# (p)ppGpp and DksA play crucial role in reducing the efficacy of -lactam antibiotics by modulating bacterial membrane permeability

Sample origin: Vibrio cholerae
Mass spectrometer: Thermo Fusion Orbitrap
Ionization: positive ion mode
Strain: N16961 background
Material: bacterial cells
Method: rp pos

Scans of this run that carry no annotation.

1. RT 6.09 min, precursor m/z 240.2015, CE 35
| mz | int |
| :-: | :-: |
| 240.2019 | 1000 |
| 138.8193 | 679 |
| 166.0100 | 630 |
| 59.0613 | 610 |
| 59.0157 | 609 |
| 60.0737 | 598 |
| 172.8952 | 557 |

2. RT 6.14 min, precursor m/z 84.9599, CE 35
| mz | int |
| :-: | :-: |
| 57.3782 | 1000 |
| 54.5911 | 979 |
| 53.0558 | 933 |
| 58.2715 | 906 |
| 67.5225 | 877 |
| 69.3822 | 856 |

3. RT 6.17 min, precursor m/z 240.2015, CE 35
| mz | int |
| :-: | :-: |
| 240.2021 | 1000 |
| 66.8917 | 697 |
| 101.8545 | 665 |
| 61.9290 | 561 |

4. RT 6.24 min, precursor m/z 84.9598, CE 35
| mz | int |
| :-: | :-: |
| 59.5529 | 1000 |
| 69.3497 | 993 |
| 59.0489 | 974 |
| 58.8078 | 928 |
| 62.8540 | 912 |

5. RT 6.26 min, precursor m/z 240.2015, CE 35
| mz | int |
| :-: | :-: |
| 240.2026 | 1000 |
| 199.7914 | 530 |
| 236.2936 | 522 |
| 139.8308 | 505 |
| 103.8809 | 493 |
| 100.0053 | 473 |
| 51.0050 | 438 |

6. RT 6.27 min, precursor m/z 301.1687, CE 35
| mz | int |
| :-: | :-: |
| 84.9599 | 1000 |
| 301.1699 | 874 |
| 56.9651 | 387 |
| 161.0124 | 290 |
| 121.0290 | 254 |
| 77.9168 | 245 |

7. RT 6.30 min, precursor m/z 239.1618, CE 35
| mz | int |
| :-: | :-: |
| 239.1631 | 1000 |
| 73.0473 | 318 |
| 231.1080 | 277 |
| 231.1402 | 272 |
| 87.0497 | 259 |
| 224.7896 | 258 |
| 116.9290 | 253 |
| 152.0014 | 251 |

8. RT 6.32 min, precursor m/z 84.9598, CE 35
| mz | int |
| :-: | :-: |
| 51.3686 | 1000 |
| 55.4306 | 946 |
| 65.5809 | 943 |
| 51.8389 | 922 |
| 64.1948 | 892 |
| 63.7661 | 877 |
| 50.0100 | 851 |
| 50.8108 | 846 |

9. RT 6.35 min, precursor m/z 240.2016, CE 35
| mz | int |
| :-: | :-: |
| 240.2027 | 1000 |
| 116.9792 | 616 |
| 63.9663 | 604 |
| 137.0372 | 582 |
| 78.0066 | 571 |

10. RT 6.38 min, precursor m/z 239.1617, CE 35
| mz | int |
| :-: | :-: |
| 239.1628 | 1000 |
| 91.0577 | 284 |
| 177.8585 | 272 |
| 71.0394 | 245 |
| 162.0992 | 240 |
| 131.0136 | 240 |
| 154.2026 | 224 |
| 56.0468 | 221 |
| 68.1018 | 217 |

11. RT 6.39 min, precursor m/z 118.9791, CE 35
| mz | int |
| :-: | :-: |
| 72.0446 | 1000 |
| 52.3286 | 830 |
| 69.6742 | 718 |
| 115.2258 | 695 |
| 113.3277 | 662 |
| 71.0133 | 660 |
| 59.2038 | 659 |
| 50.9754 | 617 |
| 75.7686 | 614 |

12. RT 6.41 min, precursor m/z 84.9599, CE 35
| mz | int |
| :-: | :-: |
| 52.3221 | 1000 |
| 78.9144 | 971 |
| 51.1327 | 948 |
| 82.3151 | 912 |
| 52.0823 | 901 |
| 79.3119 | 871 |
| 56.9650 | 825 |
| 54.4702 | 770 |

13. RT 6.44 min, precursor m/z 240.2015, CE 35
| mz | int |
| :-: | :-: |
| 173.5343 | 1000 |
| 240.2023 | 690 |
| 166.0238 | 445 |
| 68.8474 | 389 |
| 50.1492 | 385 |
| 85.9465 | 362 |
| 50.1946 | 331 |
| 72.1618 | 321 |
| 79.3676 | 321 |

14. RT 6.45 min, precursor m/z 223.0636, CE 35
| mz | int |
| :-: | :-: |
| 209.0125 | 1000 |
| 149.0237 | 717 |
| 223.0644 | 361 |
| 73.0470 | 321 |
| 81.0703 | 291 |
| 139.1712 | 245 |
| 104.8534 | 227 |
| 194.9868 | 225 |
| 58.0041 | 225 |

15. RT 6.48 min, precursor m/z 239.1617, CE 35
| mz | int |
| :-: | :-: |
| 239.1628 | 1000 |
| 91.0580 | 225 |
| 133.1115 | 202 |
| 68.0303 | 182 |
| 62.9575 | 172 |

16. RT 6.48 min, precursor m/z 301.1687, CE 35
| mz | int |
| :-: | :-: |
| 301.1704 | 1000 |
| 84.9599 | 908 |
| 56.9651 | 460 |
| 162.0141 | 344 |
| 119.1547 | 318 |
| 123.9594 | 315 |
| 117.9420 | 270 |
| 63.9652 | 265 |
| 131.1478 | 259 |

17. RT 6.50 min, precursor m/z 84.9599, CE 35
| mz | int |
| :-: | :-: |
| 56.9651 | 1000 |
| 66.4716 | 682 |
| 77.7169 | 595 |
| 58.3226 | 583 |
| 71.1611 | 577 |
| 50.7052 | 537 |
| 77.6602 | 536 |

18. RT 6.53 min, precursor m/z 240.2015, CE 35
| mz | int |
| :-: | :-: |
| 240.2023 | 1000 |
| 149.0498 | 676 |
| 229.8083 | 667 |
| 176.0480 | 665 |
| 62.9879 | 633 |
| 101.0423 | 619 |
| 168.1534 | 610 |
| 115.0188 | 598 |

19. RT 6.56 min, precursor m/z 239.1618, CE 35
| mz | int |
| :-: | :-: |
| 239.1630 | 1000 |
| 152.8896 | 176 |
| 128.9790 | 175 |
| 159.0939 | 158 |
| 126.0916 | 152 |
| 57.0730 | 150 |

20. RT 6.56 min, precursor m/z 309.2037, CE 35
| mz | int |
| :-: | :-: |
| 309.2050 | 1000 |
| 80.9483 | 122 |
| 142.9613 | 121 |
| 189.9532 | 116 |
| 57.0162 | 115 |
| 126.1373 | 103 |

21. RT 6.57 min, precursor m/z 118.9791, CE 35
| mz | int |
| :-: | :-: |
| 112.2044 | 1000 |
| 91.0546 | 999 |
| 59.0211 | 927 |
| 67.7949 | 905 |
| 99.1954 | 878 |
| 98.4645 | 873 |
| 52.8658 | 873 |
| 70.5764 | 861 |
| 103.3381 | 826 |

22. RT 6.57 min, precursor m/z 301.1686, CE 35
| mz | int |
| :-: | :-: |
| 84.9600 | 1000 |
| 301.1699 | 840 |
| 51.0308 | 414 |
| 67.0964 | 392 |
| 77.9546 | 381 |
| 67.0581 | 360 |
| 52.9576 | 350 |
| 93.9515 | 321 |
| 117.9331 | 314 |
| 128.8372 | 292 |

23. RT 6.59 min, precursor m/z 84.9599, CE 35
| mz | int |
| :-: | :-: |
| 65.6911 | 1000 |
| 68.8873 | 929 |
| 79.8009 | 889 |
| 75.2881 | 866 |

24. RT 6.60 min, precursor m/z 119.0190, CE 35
| mz | int |
| :-: | :-: |
| 91.0547 | 1000 |
| 72.1007 | 830 |
| 94.9529 | 820 |
| 77.8988 | 815 |

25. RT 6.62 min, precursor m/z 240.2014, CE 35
| mz | int |
| :-: | :-: |
| 173.5473 | 1000 |
| 240.2035 | 792 |
| 125.9871 | 448 |
| 211.7457 | 425 |
| 60.5591 | 379 |
| 57.3063 | 371 |
| 74.5043 | 348 |
| 105.8062 | 336 |
| 65.2343 | 325 |
| 52.1351 | 318 |

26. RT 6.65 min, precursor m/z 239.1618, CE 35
| mz | int |
| :-: | :-: |
| 239.1627 | 1000 |
| 57.8964 | 234 |
| 74.9238 | 228 |
| 225.0625 | 226 |
| 120.9123 | 222 |
| 184.2347 | 205 |
| 55.0102 | 195 |

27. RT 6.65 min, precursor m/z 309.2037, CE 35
| mz | int |
| :-: | :-: |
| 309.2048 | 1000 |
| 226.7309 | 130 |
| 113.4673 | 126 |
| 80.9937 | 108 |
| 73.8020 | 106 |
| 62.7163 | 103 |
| 189.9982 | 101 |
| 95.3075 | 99 |
| 53.1082 | 98 |
| 76.4862 | 96 |
| 96.2245 | 96 |
| 78.5216 | 93 |
| 58.4934 | 92 |

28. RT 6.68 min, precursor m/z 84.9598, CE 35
| mz | int |
| :-: | :-: |
| 60.4789 | 1000 |
| 73.3640 | 903 |

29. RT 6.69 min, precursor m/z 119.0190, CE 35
| mz | int |
| :-: | :-: |
| 91.0546 | 1000 |
| 72.0811 | 797 |
| 63.0079 | 724 |
| 93.8905 | 702 |
| 86.9932 | 677 |
| 67.0293 | 658 |
| 52.9134 | 635 |

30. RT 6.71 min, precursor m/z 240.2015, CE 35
| mz | int |
| :-: | :-: |
| 240.2024 | 1000 |
| 140.9532 | 589 |
| 218.9460 | 497 |
| 74.0604 | 484 |

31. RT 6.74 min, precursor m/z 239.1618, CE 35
| mz | int |
| :-: | :-: |
| 239.1628 | 1000 |
| 73.0470 | 242 |
| 81.0778 | 148 |
| 144.1798 | 146 |

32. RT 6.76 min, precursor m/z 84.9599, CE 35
| mz | int |
| :-: | :-: |
| 58.9971 | 1000 |
| 76.0056 | 984 |
| 51.3022 | 946 |
| 58.8973 | 934 |
| 54.4117 | 921 |
| 56.8346 | 911 |
| 52.2601 | 841 |

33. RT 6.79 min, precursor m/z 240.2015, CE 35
| mz | int |
| :-: | :-: |
| 240.2020 | 1000 |
| 91.9993 | 479 |
| 162.9384 | 466 |
| 153.0703 | 441 |

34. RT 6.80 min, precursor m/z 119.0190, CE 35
| mz | int |
| :-: | :-: |
| 53.9945 | 1000 |
| 103.9466 | 840 |
| 59.0859 | 812 |
| 69.9690 | 756 |
| 53.0660 | 685 |

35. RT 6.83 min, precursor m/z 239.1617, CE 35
| mz | int |
| :-: | :-: |
| 239.1627 | 1000 |
| 215.9597 | 221 |

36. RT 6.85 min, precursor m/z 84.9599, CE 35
| mz | int |
| :-: | :-: |
| 56.9651 | 1000 |
| 80.1789 | 990 |
| 60.9247 | 896 |

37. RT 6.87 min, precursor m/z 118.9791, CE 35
| mz | int |
| :-: | :-: |
| 72.0810 | 1000 |
| 105.0037 | 980 |
| 91.0544 | 675 |
| 94.0714 | 551 |

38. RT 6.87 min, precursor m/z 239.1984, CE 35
| mz | int |
| :-: | :-: |
| 239.1991 | 1000 |
| 227.0714 | 85 |
| 74.0321 | 76 |
| 61.0244 | 72 |
| 235.9879 | 71 |

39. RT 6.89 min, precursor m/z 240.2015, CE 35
| mz | int |
| :-: | :-: |
| 173.5367 | 1000 |
| 240.2019 | 963 |
| 203.9064 | 478 |
| 63.1969 | 453 |
| 73.2386 | 435 |
| 53.3298 | 391 |
| 50.3624 | 380 |

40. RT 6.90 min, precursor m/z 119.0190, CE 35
| mz | int |
| :-: | :-: |
| 91.0545 | 1000 |
| 72.0812 | 580 |
| 97.0336 | 491 |
| 97.0922 | 482 |
| 62.9667 | 458 |
| 64.9080 | 445 |

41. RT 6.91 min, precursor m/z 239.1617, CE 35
| mz | int |
| :-: | :-: |
| 239.1627 | 1000 |
| 171.0510 | 222 |
| 73.0470 | 180 |
| 124.8352 | 179 |

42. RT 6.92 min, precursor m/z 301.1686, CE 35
| mz | int |
| :-: | :-: |
| 301.1695 | 1000 |
| 84.9599 | 834 |
| 284.8352 | 335 |

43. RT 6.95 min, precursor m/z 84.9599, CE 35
| mz | int |
| :-: | :-: |
| 70.2843 | 1000 |
| 54.4186 | 884 |
| 60.9500 | 784 |
| 59.4641 | 769 |
| 59.3204 | 764 |

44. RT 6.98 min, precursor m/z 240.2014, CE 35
| mz | int |
| :-: | :-: |
| 173.5488 | 1000 |
| 240.2024 | 932 |
| 76.5219 | 517 |
| 77.1888 | 496 |
| 198.7387 | 494 |
| 70.8509 | 471 |
| 63.0970 | 461 |
| 128.1923 | 452 |
| 105.1413 | 442 |
| 182.3622 | 435 |
| 103.6743 | 430 |
| 53.6983 | 425 |

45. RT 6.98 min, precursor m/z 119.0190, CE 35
| mz | int |
| :-: | :-: |
| 63.0079 | 1000 |
| 91.0546 | 864 |
| 105.0037 | 830 |
| 79.0622 | 826 |
| 59.0494 | 788 |
| 77.0949 | 760 |
| 69.0700 | 608 |

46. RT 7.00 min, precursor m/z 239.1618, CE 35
| mz | int |
| :-: | :-: |
| 239.1628 | 1000 |
| 125.0154 | 275 |
| 126.0189 | 261 |
| 73.0471 | 212 |
| 109.9993 | 204 |
| 75.0439 | 194 |

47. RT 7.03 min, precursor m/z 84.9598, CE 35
| mz | int |
| :-: | :-: |
| 62.2630 | 1000 |
| 69.1765 | 887 |
| 60.2391 | 860 |
| 50.8728 | 828 |
| 59.0225 | 825 |
| 66.8219 | 776 |
| 62.4756 | 770 |
| 64.5346 | 769 |
| 80.6714 | 733 |

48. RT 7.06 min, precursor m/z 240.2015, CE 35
| mz | int |
| :-: | :-: |
| 173.5470 | 1000 |
| 130.1712 | 346 |
| 101.5681 | 323 |
| 190.3710 | 320 |
| 117.7150 | 319 |
| 232.2418 | 308 |
| 61.6853 | 305 |
| 68.5541 | 302 |
| 85.1003 | 292 |
| 55.6704 | 291 |
| 174.7477 | 290 |
| 73.7834 | 284 |
| 189.7073 | 266 |

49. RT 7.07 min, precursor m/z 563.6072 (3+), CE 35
| mz | int |
| :-: | :-: |
| 245.0779 | 1000 |
| 86.0969 | 852 |
| 666.3323 | 591 |
| 665.8321 | 510 |
| 173.5463 | 486 |
| 217.0827 | 483 |
| 358.1618 | 375 |
| 609.2885 | 354 |
| 722.3767 | 315 |
| 70.0655 | 292 |
| 722.8767 | 260 |
| 480.2486 | 247 |
| 609.7914 | 233 |
| 434.6624 | 202 |

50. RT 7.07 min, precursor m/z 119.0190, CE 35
| mz | int |
| :-: | :-: |
| 54.7345 | 1000 |
| 80.9714 | 994 |
| 69.1350 | 921 |
| 76.3873 | 917 |
| 88.6633 | 859 |
| 57.3225 | 839 |
| 60.8699 | 789 |

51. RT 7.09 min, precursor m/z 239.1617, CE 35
| mz | int |
| :-: | :-: |
| 239.1624 | 1000 |
| 160.9738 | 220 |
| 147.1135 | 180 |
| 149.0320 | 172 |

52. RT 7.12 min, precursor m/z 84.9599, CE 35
| mz | int |
| :-: | :-: |
| 61.6210 | 1000 |
| 56.6667 | 826 |
| 80.2183 | 824 |
| 64.9970 | 820 |
| 53.4626 | 775 |

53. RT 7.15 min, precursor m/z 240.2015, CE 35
| mz | int |
| :-: | :-: |
| 240.2033 | 1000 |
| 54.4820 | 715 |
| 60.8040 | 673 |
| 174.0070 | 640 |
| 93.9720 | 628 |
| 222.3544 | 620 |
| 146.7600 | 620 |
| 53.5764 | 610 |
| 123.6413 | 570 |
| 96.2058 | 539 |
| 52.2855 | 527 |

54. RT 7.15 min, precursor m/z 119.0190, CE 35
| mz | int |
| :-: | :-: |
| 100.7872 | 1000 |
| 55.9131 | 985 |
| 91.0549 | 961 |
| 54.4722 | 850 |

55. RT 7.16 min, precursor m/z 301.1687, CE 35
| mz | int |
| :-: | :-: |
| 84.9600 | 1000 |
| 301.1700 | 633 |
| 56.9651 | 350 |
| 273.1747 | 327 |
| 286.9321 | 280 |
| 114.0519 | 278 |
| 111.1231 | 258 |
| 59.0325 | 225 |

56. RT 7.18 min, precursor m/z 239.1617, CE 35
| mz | int |
| :-: | :-: |
| 239.1632 | 1000 |
| 67.0983 | 220 |
| 81.0696 | 171 |

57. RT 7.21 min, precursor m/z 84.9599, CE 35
| mz | int |
| :-: | :-: |
| 57.4193 | 1000 |
| 73.2690 | 999 |
| 57.6757 | 934 |
| 59.0488 | 930 |
| 61.5834 | 912 |
| 59.9523 | 911 |
| 61.7260 | 909 |
| 75.1500 | 892 |
| 62.7615 | 882 |
| 63.7984 | 882 |

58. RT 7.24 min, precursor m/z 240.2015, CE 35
| mz | int |
| :-: | :-: |
| 240.2018 | 1000 |
| 236.0663 | 486 |
| 171.9304 | 475 |
| 53.0200 | 459 |
| 116.0713 | 441 |
| 67.9651 | 441 |
| 233.9682 | 432 |

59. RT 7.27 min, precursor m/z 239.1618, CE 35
| mz | int |
| :-: | :-: |
| 239.1625 | 1000 |
| 178.2059 | 226 |
| 237.2785 | 217 |
| 220.7637 | 189 |
| 80.9361 | 187 |
| 75.0293 | 182 |

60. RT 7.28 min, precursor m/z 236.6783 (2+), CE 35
| mz | int |
| :-: | :-: |
| 84.0812 | 1000 |
| 86.0969 | 996 |
| 129.1027 | 887 |
| 223.0644 | 884 |
| 73.0472 | 461 |
| 72.0810 | 248 |
| 91.0576 | 241 |
| 359.2669 | 173 |
| 69.0702 | 122 |
| 441.6106 | 114 |
| 207.0326 | 113 |
| 296.8929 | 111 |
| 83.7134 | 109 |
| 59.0494 | 109 |

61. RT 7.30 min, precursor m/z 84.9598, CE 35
| mz | int |
| :-: | :-: |
| 52.0206 | 1000 |
| 73.5153 | 919 |
| 68.0940 | 908 |
| 57.8075 | 828 |

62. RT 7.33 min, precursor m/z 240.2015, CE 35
| mz | int |
| :-: | :-: |
| 240.2027 | 1000 |
| 62.1076 | 584 |
| 231.4802 | 573 |
| 106.8967 | 556 |
| 102.1691 | 550 |
| 230.3884 | 516 |
| 155.3944 | 497 |
| 110.9140 | 493 |
| 166.4843 | 460 |

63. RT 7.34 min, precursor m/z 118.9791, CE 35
| mz | int |
| :-: | :-: |
| 87.0806 | 1000 |
| 62.9183 | 885 |
| 104.9313 | 874 |
| 101.0864 | 803 |
| 50.9800 | 786 |

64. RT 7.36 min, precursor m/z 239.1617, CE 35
| mz | int |
| :-: | :-: |
| 239.1627 | 1000 |
| 220.8190 | 244 |
| 73.0470 | 228 |
| 151.1064 | 224 |
| 152.1554 | 205 |
| 100.8711 | 204 |
| 95.0113 | 200 |
| 103.0242 | 199 |
| 109.0649 | 197 |
| 196.8548 | 196 |
| 220.7829 | 194 |
| 151.1927 | 192 |

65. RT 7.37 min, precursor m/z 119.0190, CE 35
| mz | int |
| :-: | :-: |
| 69.0703 | 1000 |
| 87.0808 | 533 |
| 63.0082 | 439 |
| 76.8910 | 403 |

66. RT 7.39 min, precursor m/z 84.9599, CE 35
| mz | int |
| :-: | :-: |
| 77.3290 | 1000 |
| 57.7825 | 898 |
| 59.0484 | 886 |
| 50.1037 | 858 |

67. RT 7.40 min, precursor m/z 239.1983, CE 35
| mz | int |
| :-: | :-: |
| 239.1989 | 1000 |
| 81.0701 | 100 |
| 69.0702 | 86 |
| 236.8761 | 73 |
| 228.1032 | 70 |
| 101.8688 | 69 |
| 61.9230 | 62 |

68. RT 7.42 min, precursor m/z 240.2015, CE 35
| mz | int |
| :-: | :-: |
| 240.2027 | 1000 |
| 51.9137 | 526 |
| 171.0277 | 522 |
| 163.1322 | 483 |
| 79.0864 | 409 |

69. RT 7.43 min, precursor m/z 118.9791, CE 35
| mz | int |
| :-: | :-: |
| 72.0812 | 1000 |
| 82.8757 | 547 |
| 91.0548 | 546 |
| 73.9605 | 535 |

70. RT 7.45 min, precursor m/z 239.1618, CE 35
| mz | int |
| :-: | :-: |
| 239.1624 | 1000 |
| 125.8845 | 224 |
| 231.1453 | 223 |
| 114.0155 | 219 |
| 140.0878 | 210 |
| 140.8212 | 197 |

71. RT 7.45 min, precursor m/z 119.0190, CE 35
| mz | int |
| :-: | :-: |
| 62.0166 | 1000 |
| 63.0080 | 970 |
| 69.0401 | 970 |
| 55.9663 | 843 |
| 87.0807 | 815 |

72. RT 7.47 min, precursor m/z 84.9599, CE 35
| mz | int |
| :-: | :-: |
| 82.2882 | 1000 |
| 81.6786 | 966 |
| 55.3432 | 911 |
| 54.4825 | 897 |
| 54.8083 | 865 |

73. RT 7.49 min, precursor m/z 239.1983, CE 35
| mz | int |
| :-: | :-: |
| 239.1990 | 1000 |
| 95.0859 | 97 |
| 110.0407 | 84 |
| 154.0235 | 81 |
| 147.9437 | 78 |
| 81.0982 | 74 |

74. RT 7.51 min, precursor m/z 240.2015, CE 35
| mz | int |
| :-: | :-: |
| 240.2023 | 1000 |
| 178.9559 | 405 |
| 184.2065 | 378 |
| 154.8987 | 373 |
| 237.1053 | 365 |

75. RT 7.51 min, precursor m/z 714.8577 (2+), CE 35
| mz | int |
| :-: | :-: |
| 714.8610 | 1000 |
| 72.0810 | 420 |
| 444.2937 | 262 |
| 339.9928 | 216 |
| 1127.6305 | 189 |
| 613.9984 | 188 |
| 86.5626 | 187 |
| 178.2724 | 185 |
| 191.9961 | 183 |
| 467.7193 | 176 |
| 371.2654 | 175 |
| 73.6791 | 170 |
| 830.9329 | 168 |
| 215.6874 | 165 |

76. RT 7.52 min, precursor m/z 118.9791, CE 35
| mz | int |
| :-: | :-: |
| 72.0811 | 1000 |
| 76.1886 | 699 |
| 89.2126 | 696 |
| 87.9356 | 659 |
| 57.7514 | 629 |
| 52.1264 | 621 |
| 70.8339 | 619 |
| 59.1270 | 583 |
| 78.5814 | 572 |
| 53.8029 | 565 |

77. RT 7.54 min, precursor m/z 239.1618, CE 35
| mz | int |
| :-: | :-: |
| 239.1629 | 1000 |
| 73.0471 | 243 |
| 95.0858 | 227 |
| 92.8792 | 218 |
| 81.0704 | 214 |
| 193.9855 | 213 |
| 151.0853 | 203 |
| 54.0534 | 193 |

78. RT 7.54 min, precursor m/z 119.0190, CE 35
| mz | int |
| :-: | :-: |
| 72.0810 | 1000 |
| 87.0810 | 970 |
| 91.0547 | 936 |
| 83.9858 | 660 |

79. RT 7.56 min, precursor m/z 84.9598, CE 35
| mz | int |
| :-: | :-: |
| 78.5249 | 1000 |
| 58.7231 | 989 |
| 51.2299 | 956 |
| 55.0393 | 878 |
| 60.4873 | 822 |

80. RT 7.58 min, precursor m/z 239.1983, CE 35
| mz | int |
| :-: | :-: |
| 239.1991 | 1000 |
| 81.0702 | 84 |
| 118.9524 | 68 |
| 109.9613 | 63 |

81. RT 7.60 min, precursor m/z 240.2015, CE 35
| mz | int |
| :-: | :-: |
| 240.2026 | 1000 |
| 212.9416 | 702 |
| 109.0692 | 636 |
| 129.8492 | 627 |
| 92.9975 | 524 |

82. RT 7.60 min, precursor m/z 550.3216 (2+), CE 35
| mz | int |
| :-: | :-: |
| 185.1657 | 1000 |
| 213.1607 | 787 |
| 86.0969 | 621 |
| 72.0812 | 552 |
| 675.3360 | 221 |
| 312.2296 | 201 |
| 788.4171 | 197 |
| 550.3240 | 170 |
| 444.2472 | 124 |
| 887.4866 | 106 |
| 246.1822 | 102 |
| 147.1136 | 94 |
| 186.0879 | 88 |
| 560.3063 | 86 |

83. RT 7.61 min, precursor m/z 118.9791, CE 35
| mz | int |
| :-: | :-: |
| 69.0702 | 1000 |
| 87.0807 | 945 |
| 72.0446 | 918 |
| 72.0811 | 878 |
| 74.0180 | 775 |
| 75.9687 | 741 |
| 90.1156 | 722 |

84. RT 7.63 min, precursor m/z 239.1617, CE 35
| mz | int |
| :-: | :-: |
| 239.1624 | 1000 |
| 81.0702 | 176 |
| 119.0860 | 157 |
| 80.0194 | 156 |
| 129.1171 | 142 |

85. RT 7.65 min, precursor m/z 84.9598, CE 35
| mz | int |
| :-: | :-: |
| 52.6511 | 1000 |
| 61.7632 | 947 |
| 50.7319 | 892 |
| 55.5435 | 888 |
| 70.5515 | 860 |
| 54.4120 | 822 |
| 51.7365 | 818 |

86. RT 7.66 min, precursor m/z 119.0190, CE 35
| mz | int |
| :-: | :-: |
| 91.0547 | 1000 |
| 63.0080 | 666 |
| 87.0808 | 527 |
| 53.9769 | 387 |
| 75.9661 | 352 |

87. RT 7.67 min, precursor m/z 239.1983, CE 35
| mz | int |
| :-: | :-: |
| 239.1992 | 1000 |
| 73.0471 | 82 |
| 108.9487 | 73 |
| 194.0578 | 72 |
| 70.0543 | 69 |
| 155.0280 | 69 |
| 82.0547 | 68 |

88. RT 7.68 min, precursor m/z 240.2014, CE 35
| mz | int |
| :-: | :-: |
| 240.2023 | 1000 |
| 208.2041 | 665 |
| 89.0601 | 510 |
| 220.7900 | 459 |
| 177.9957 | 440 |
| 235.0513 | 439 |
| 77.0718 | 433 |

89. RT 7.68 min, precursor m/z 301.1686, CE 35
| mz | int |
| :-: | :-: |
| 84.9600 | 1000 |
| 301.1699 | 899 |
| 56.9651 | 418 |
| 85.0266 | 377 |
| 113.9005 | 349 |
| 229.2909 | 345 |
| 211.2122 | 303 |

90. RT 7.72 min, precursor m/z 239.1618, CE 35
| mz | int |
| :-: | :-: |
| 239.1629 | 1000 |
| 235.9567 | 162 |
| 50.9040 | 154 |
| 59.0554 | 149 |
| 109.1021 | 146 |
| 57.0702 | 144 |

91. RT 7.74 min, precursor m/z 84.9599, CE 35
| mz | int |
| :-: | :-: |
| 56.9652 | 1000 |
| 55.9265 | 742 |
| 50.3765 | 703 |
| 64.2412 | 612 |
| 78.6916 | 595 |
